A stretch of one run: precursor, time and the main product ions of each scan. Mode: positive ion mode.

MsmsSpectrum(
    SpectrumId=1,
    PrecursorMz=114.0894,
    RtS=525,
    mz=[113.1112, 114.0280, 114.0906, 114.1334],
    y=[0.17, 0.24, 1.00, 0.03]
)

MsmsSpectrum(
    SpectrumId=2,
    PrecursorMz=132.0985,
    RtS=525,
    mz=[86.0965, 97.0087, 118.9621, 132.0982],
    y=[0.40, 0.28, 0.07, 1.00]
)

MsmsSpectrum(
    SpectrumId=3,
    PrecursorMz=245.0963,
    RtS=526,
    mz=[95.0846, 143.9727, 202.1056, 229.0874, 243.0806, 245.0989],
    y=[0.19, 0.20, 0.20, 0.15, 0.18, 1.00]
)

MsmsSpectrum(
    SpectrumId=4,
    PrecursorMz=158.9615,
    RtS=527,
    mz=[90.9776],
    y=[1.00]
)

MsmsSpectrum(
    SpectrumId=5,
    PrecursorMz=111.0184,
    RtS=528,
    mz=[78.9992, 95.0652, 98.9614, 106.0131, 108.9465, 108.9896, 109.0458],
    y=[0.77, 1.00, 0.87, 0.37, 0.21, 0.28, 0.46]
)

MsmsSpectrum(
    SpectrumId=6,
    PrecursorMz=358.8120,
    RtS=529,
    mz=[80.9467, 136.0028, 190.8974, 190.9675, 191.8871, 208.9178, 216.0376, 218.1066, 242.8539, 302.2114, 310.8424, 341.2151, 356.2812, 356.8768],
    y=[0.31, 0.21, 1.00, 0.33, 0.17, 0.33, 0.23, 0.36, 0.26, 0.22, 0.35, 0.16, 0.23, 0.30]
)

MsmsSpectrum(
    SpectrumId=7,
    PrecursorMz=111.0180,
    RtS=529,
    mz=[92.1078, 92.9472, 97.0079],
    y=[0.21, 0.88, 1.00]
)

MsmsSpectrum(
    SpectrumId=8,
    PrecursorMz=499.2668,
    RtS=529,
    mz=[127.1459, 161.0137, 184.8855, 246.8728, 251.1234, 277.1566, 293.8737, 333.8544, 342.7721, 350.8177, 423.2348, 455.2390, 497.2859, 499.2733],
    y=[0.10, 0.10, 0.12, 0.08, 0.09, 0.08, 0.07, 0.10, 0.10, 0.08, 0.07, 0.06, 0.07, 1.00]
)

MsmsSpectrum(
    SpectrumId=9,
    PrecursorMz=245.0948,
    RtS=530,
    mz=[124.0839, 226.1702, 245.0980],
    y=[0.23, 0.13, 1.00]
)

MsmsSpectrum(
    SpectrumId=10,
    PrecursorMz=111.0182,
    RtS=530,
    mz=[100.0120, 105.9559],
    y=[0.68, 1.00]
)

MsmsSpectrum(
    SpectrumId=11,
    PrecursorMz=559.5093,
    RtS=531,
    mz=[123.1213, 230.8847, 244.8423, 273.2066, 309.1192, 344.7585, 345.7958, 360.8617, 497.3965, 514.7045, 523.7708, 533.4678, 557.8276, 559.5146],
    y=[0.06, 0.05, 0.06, 0.06, 0.05, 0.06, 0.05, 0.10, 0.06, 0.04, 0.03, 0.08, 0.07, 1.00]
)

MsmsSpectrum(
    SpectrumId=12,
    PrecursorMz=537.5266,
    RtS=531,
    mz=[175.0161, 184.8882, 244.8521, 281.2942, 282.2769, 283.2772, 299.2967, 300.3035, 309.1052, 320.1501, 468.8132, 499.2693, 519.5221, 520.5141],
    y=[0.04, 0.03, 0.03, 0.29, 1.00, 0.13, 0.05, 0.04, 0.04, 0.04, 0.03, 0.04, 0.06, 0.03]
)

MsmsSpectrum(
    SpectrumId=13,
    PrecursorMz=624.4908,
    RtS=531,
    mz=[135.0805, 158.1274, 172.1195, 196.1303, 228.9348, 250.9148, 283.2672, 309.2404, 441.3557, 476.0141, 540.0385, 543.4193, 622.0363, 624.4968],
    y=[0.14, 0.20, 0.22, 0.15, 0.22, 0.20, 0.16, 0.22, 0.19, 0.14, 0.15, 0.16, 0.70, 1.00]
)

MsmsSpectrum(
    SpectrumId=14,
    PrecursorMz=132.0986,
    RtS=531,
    mz=[86.0959, 108.0104, 111.0195, 117.9546],
    y=[1.00, 0.21, 0.62, 0.60]
)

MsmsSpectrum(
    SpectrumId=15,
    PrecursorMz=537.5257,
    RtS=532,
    mz=[133.0821, 203.0265, 251.2450, 253.2599, 279.1340, 281.2915, 282.2793, 283.2781, 284.2764, 299.3052, 301.3030, 351.7782, 386.4603, 491.3936],
    y=[0.05, 0.03, 0.03, 0.02, 0.03, 0.29, 1.00, 0.14, 0.03, 0.19, 0.02, 0.02, 0.04, 0.03]
)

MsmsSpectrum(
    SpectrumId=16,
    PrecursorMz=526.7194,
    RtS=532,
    mz=[190.8974, 191.8961, 273.9795, 275.1198, 276.1329, 317.1264, 335.1495, 341.3433, 345.2781, 383.9939, 414.7674, 523.3596, 523.7407, 524.3806],
    y=[1.00, 0.35, 0.17, 0.40, 0.14, 0.05, 0.45, 0.12, 0.16, 0.16, 0.18, 0.06, 0.41, 0.33]
)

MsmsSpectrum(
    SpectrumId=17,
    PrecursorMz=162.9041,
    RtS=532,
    mz=[147.8970],
    y=[1.00]
)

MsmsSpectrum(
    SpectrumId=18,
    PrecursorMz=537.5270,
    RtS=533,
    mz=[119.0828, 281.2958, 282.2775, 283.2803, 284.2861, 299.3052, 300.3062, 535.4054],
    y=[0.02, 0.16, 1.00, 0.19, 0.02, 0.17, 0.06, 0.04]
)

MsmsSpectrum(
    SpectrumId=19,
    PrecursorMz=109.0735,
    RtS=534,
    mz=[93.0565, 109.0752],
    y=[0.26, 1.00]
)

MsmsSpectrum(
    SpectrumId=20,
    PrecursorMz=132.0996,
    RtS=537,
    mz=[86.0959, 98.0061, 111.0193, 115.9665, 126.9658, 132.0988],
    y=[0.45, 0.33, 0.49, 0.16, 0.14, 1.00]
)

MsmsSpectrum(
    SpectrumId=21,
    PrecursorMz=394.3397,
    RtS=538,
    mz=[107.9668, 134.0991, 195.0707, 210.9134, 226.9500, 231.1343, 241.0838, 251.1612, 252.1817, 266.0793, 322.2516, 323.2570, 337.1952, 355.2496],
    y=[0.19, 0.29, 0.20, 0.07, 0.45, 0.19, 0.13, 0.19, 0.17, 0.13, 1.00, 0.18, 0.23, 0.20]
)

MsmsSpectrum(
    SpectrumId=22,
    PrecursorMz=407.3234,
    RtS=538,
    mz=[101.0571, 137.0586, 241.2054, 260.9093, 289.0968, 336.2482, 339.0932, 407.3280],
    y=[0.09, 0.07, 0.08, 0.07, 0.12, 0.08, 0.08, 1.00]
)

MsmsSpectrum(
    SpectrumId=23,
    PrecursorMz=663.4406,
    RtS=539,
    mz=[155.1003, 290.1489, 319.0014, 327.0766, 328.0853, 383.1401, 384.1468, 439.2061, 474.9004, 495.2705, 495.3061, 496.2603, 551.3281, 607.4028],
    y=[0.29, 0.28, 0.26, 0.36, 0.25, 0.51, 0.30, 0.40, 0.28, 0.98, 0.40, 0.56, 1.00, 0.52]
)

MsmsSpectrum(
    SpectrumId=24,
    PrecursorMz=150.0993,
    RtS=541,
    mz=[149.1091, 150.0982],
    y=[0.45, 1.00]
)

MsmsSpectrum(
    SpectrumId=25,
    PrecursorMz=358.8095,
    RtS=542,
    mz=[184.8869, 190.9042, 204.0271, 208.9020, 224.9712, 269.2518, 357.2127, 357.2338],
    y=[0.55, 1.00, 0.63, 0.67, 0.49, 0.97, 0.47, 0.70]
)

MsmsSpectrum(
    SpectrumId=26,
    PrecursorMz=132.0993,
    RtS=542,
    mz=[130.9498, 132.0998, 132.5221],
    y=[0.21, 1.00, 0.09]
)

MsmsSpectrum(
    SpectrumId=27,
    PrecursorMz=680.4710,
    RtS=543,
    mz=[103.0745, 239.1524, 288.8348, 300.7920, 329.2782, 372.1669, 382.8169, 383.1364, 495.2661, 496.2750, 607.3875, 608.4024, 663.4523, 678.3068],
    y=[0.34, 0.21, 0.23, 0.21, 0.22, 0.23, 0.25, 0.40, 1.00, 0.39, 0.41, 0.28, 0.85, 0.21]
)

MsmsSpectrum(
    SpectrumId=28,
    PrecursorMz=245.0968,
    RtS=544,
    mz=[244.0783, 244.1157, 245.0993, 245.1595],
    y=[0.18, 0.34, 1.00, 0.14]
)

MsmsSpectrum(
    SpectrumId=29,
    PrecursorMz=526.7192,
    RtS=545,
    mz=[80.9470, 170.0280, 189.0483, 190.9026, 190.9755, 191.9009, 208.9106, 216.9179, 284.2684, 296.1459, 317.1368, 318.1451, 402.7672, 523.8245],
    y=[0.15, 0.22, 0.21, 1.00, 0.14, 0.16, 0.18, 0.13, 0.19, 0.19, 0.16, 0.17, 0.12, 0.15]
)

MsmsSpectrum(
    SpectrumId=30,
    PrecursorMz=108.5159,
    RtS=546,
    mz=[108.0837],
    y=[1.00]
)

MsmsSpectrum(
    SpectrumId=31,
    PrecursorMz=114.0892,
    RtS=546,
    mz=[114.0907, 114.1648],
    y=[1.00, 0.03]
)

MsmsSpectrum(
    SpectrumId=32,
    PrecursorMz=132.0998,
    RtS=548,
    mz=[86.0953, 111.0248, 112.0205, 122.8625, 132.0971],
    y=[1.00, 0.28, 0.29, 0.03, 0.21]
)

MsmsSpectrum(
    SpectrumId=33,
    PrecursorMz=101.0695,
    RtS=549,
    mz=[101.0710, 101.1081, 101.2321],
    y=[1.00, 0.10, 0.03]
)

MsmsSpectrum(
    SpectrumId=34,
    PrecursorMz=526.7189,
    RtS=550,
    mz=[188.9060, 190.8998, 191.9080, 192.9026, 208.9133, 209.9162, 232.0732, 275.1266, 301.0362, 317.1451, 318.8561, 335.1444, 401.2265, 431.3496],
    y=[0.24, 1.00, 0.18, 0.21, 0.22, 0.19, 0.18, 0.23, 0.18, 0.37, 0.18, 0.28, 0.32, 0.19]
)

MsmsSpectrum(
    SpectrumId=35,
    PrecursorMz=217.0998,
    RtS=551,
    mz=[80.9501, 175.0903, 198.1448],
    y=[0.90, 0.68, 1.00]
)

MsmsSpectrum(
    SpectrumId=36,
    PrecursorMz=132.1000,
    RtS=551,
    mz=[86.0957, 99.5096, 101.0099, 108.5174, 132.1012],
    y=[0.63, 0.85, 0.38, 0.29, 1.00]
)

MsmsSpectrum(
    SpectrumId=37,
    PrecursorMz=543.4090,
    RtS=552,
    mz=[113.1306, 162.9026, 190.8992, 191.2287, 208.9134, 211.1359, 233.0771, 303.0710, 329.7265, 336.9735, 378.8365, 504.7069, 541.4234, 543.4147],
    y=[0.06, 0.05, 0.12, 0.02, 0.08, 0.05, 0.11, 0.08, 0.08, 0.08, 0.08, 0.02, 0.06, 1.00]
)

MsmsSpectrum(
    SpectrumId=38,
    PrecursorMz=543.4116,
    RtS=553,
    mz=[117.0869, 162.1288, 209.0998, 233.1678, 270.9762, 333.1060, 374.8844, 378.9960, 384.7662, 409.9633, 457.2564, 498.7742, 505.4318, 519.7675],
    y=[0.62, 0.90, 0.67, 0.91, 0.87, 0.78, 0.71, 1.00, 0.63, 0.62, 0.76, 0.60, 0.75, 0.94]
)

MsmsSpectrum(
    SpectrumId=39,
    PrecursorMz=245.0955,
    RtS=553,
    mz=[124.0782, 158.9722, 198.1853, 209.1496, 228.1207],
    y=[0.84, 0.88, 1.00, 0.73, 0.30]
)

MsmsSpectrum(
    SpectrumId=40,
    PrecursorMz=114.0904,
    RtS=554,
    mz=[114.0907, 114.1367],
    y=[1.00, 0.18]
)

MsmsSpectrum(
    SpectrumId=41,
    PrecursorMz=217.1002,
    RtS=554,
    mz=[80.9480, 177.0729],
    y=[1.00, 0.34]
)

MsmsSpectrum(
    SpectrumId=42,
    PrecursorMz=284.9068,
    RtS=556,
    mz=[115.9669, 133.0849, 167.1435, 174.8598, 178.1220, 215.8908, 233.9049, 243.1329, 261.8824, 267.1385, 268.2357, 279.8997, 283.1643],
    y=[0.53, 1.00, 0.75, 0.20, 0.84, 0.75, 0.66, 0.65, 0.15, 0.65, 0.50, 0.51, 0.31]
)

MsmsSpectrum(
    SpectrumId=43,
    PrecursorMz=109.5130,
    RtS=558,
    mz=[109.0764],
    y=[1.00]
)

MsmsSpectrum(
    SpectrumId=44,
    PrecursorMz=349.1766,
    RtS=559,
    mz=[151.0998, 203.0845, 253.1901, 262.1241, 265.1671, 324.1820, 331.0628, 347.1992],
    y=[1.00, 0.26, 0.82, 0.63, 0.52, 0.72, 0.17, 0.62]
)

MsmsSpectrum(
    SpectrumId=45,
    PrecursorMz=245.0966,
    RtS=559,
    mz=[90.9763, 91.0422, 98.0681, 160.0293, 172.8143, 186.0664, 204.0733, 241.7608, 245.0996],
    y=[0.11, 0.09, 0.20, 0.17, 0.04, 0.13, 0.13, 0.05, 1.00]
)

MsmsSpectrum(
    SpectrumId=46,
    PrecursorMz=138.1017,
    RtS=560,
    mz=[95.0610, 138.0992],
    y=[0.26, 1.00]
)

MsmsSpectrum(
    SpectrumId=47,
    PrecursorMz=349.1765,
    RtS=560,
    mz=[185.0754, 203.1388, 254.1361, 264.1234, 322.9289, 331.2471, 347.2594, 349.1796],
    y=[0.13, 0.10, 0.09, 0.16, 0.12, 0.07, 0.09, 1.00]
)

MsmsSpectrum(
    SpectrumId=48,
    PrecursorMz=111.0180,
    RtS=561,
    mz=[106.0116],
    y=[1.00]
)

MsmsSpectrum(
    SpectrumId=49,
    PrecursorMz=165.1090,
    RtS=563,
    mz=[110.0683, 124.0897, 137.1082, 138.0750, 165.1098],
    y=[0.19, 0.68, 0.28, 0.12, 1.00]
)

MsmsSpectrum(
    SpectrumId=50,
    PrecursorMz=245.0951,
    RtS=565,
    mz=[90.9772, 97.0643, 107.9634, 124.0830, 158.9794, 176.0246, 176.0652, 182.8918, 188.1401, 203.1554, 213.0737, 223.0002, 226.1289],
    y=[0.52, 0.84, 0.15, 1.00, 0.29, 0.48, 0.45, 0.53, 0.62, 0.13, 0.84, 0.75, 0.75]
)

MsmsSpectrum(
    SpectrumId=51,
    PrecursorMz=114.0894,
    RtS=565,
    mz=[113.0710, 113.1047, 114.0892],
    y=[0.16, 0.26, 1.00]
)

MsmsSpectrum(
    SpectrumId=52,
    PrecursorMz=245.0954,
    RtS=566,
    mz=[124.0878, 149.0782, 161.9665, 177.0130, 181.1728, 186.1339, 188.0787, 223.0005, 243.1176, 245.0981],
    y=[0.09, 0.08, 0.11, 0.06, 0.12, 0.11, 0.07, 0.05, 0.09, 1.00]
)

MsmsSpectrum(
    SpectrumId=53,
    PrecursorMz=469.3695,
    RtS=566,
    mz=[87.0437, 140.9714, 191.1222, 231.1949, 268.8148, 272.1793, 287.1755, 332.8207, 362.9793, 398.9970, 399.0886, 411.0290, 428.9941, 450.9928],
    y=[0.49, 0.44, 0.40, 0.55, 0.27, 0.31, 1.00, 0.40, 0.29, 0.34, 0.28, 0.43, 0.32, 0.46]
)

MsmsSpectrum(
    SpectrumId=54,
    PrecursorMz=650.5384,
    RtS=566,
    mz=[158.9573, 181.0623, 201.0710, 283.8561, 284.8085, 320.8363, 374.1024, 399.0770, 402.3383, 432.3483, 546.6502, 647.3244, 648.2737, 648.9442],
    y=[0.15, 0.24, 0.17, 0.20, 0.21, 0.16, 0.14, 0.23, 1.00, 0.43, 0.23, 0.15, 0.15, 0.16]
)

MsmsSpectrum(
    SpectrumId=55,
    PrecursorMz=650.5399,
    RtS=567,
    mz=[149.1257, 226.1397, 236.1952, 334.2836, 352.8611, 402.3281, 403.3590, 432.3452, 463.2415, 490.3069, 580.6674, 647.4546, 648.4573, 648.7743],
    y=[0.37, 0.42, 0.39, 0.78, 0.38, 0.69, 0.40, 0.40, 0.45, 0.48, 0.39, 0.62, 0.41, 1.00]
)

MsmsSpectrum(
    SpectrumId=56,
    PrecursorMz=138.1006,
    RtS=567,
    mz=[97.0757, 110.0964, 138.1000],
    y=[0.15, 0.18, 1.00]
)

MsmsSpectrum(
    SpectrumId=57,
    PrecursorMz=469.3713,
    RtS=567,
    mz=[157.0816, 162.9092, 177.0210, 204.0244, 216.0454, 272.9894, 287.1746, 298.8590, 302.8223, 308.9568, 325.1621, 466.2079, 466.9634, 469.3742],
    y=[0.14, 0.16, 0.11, 0.10, 0.11, 0.11, 0.12, 0.12, 0.13, 0.13, 0.19, 0.10, 0.14, 1.00]
)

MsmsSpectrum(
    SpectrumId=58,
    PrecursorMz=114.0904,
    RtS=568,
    mz=[114.0714, 114.0917],
    y=[0.25, 1.00]
)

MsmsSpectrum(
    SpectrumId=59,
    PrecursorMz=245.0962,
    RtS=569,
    mz=[124.0859, 165.1150, 203.9619, 245.0995],
    y=[0.52, 0.19, 0.31, 1.00]
)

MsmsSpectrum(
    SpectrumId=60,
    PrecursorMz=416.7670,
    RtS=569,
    mz=[80.9461, 182.0470, 250.8608, 287.0982, 368.8599, 373.1027, 373.2827, 378.9375],
    y=[0.65, 1.00, 0.48, 0.61, 0.58, 0.52, 0.55, 0.47]
)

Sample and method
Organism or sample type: Homo sapiens
Mass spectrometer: maXis
Run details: method: C18 reverse phase, ESI positive, maXis; material: facial skin swab; extract: ethanol-water 1:1; clinical group: healthy
Project: Shiseido skin samples
Accession: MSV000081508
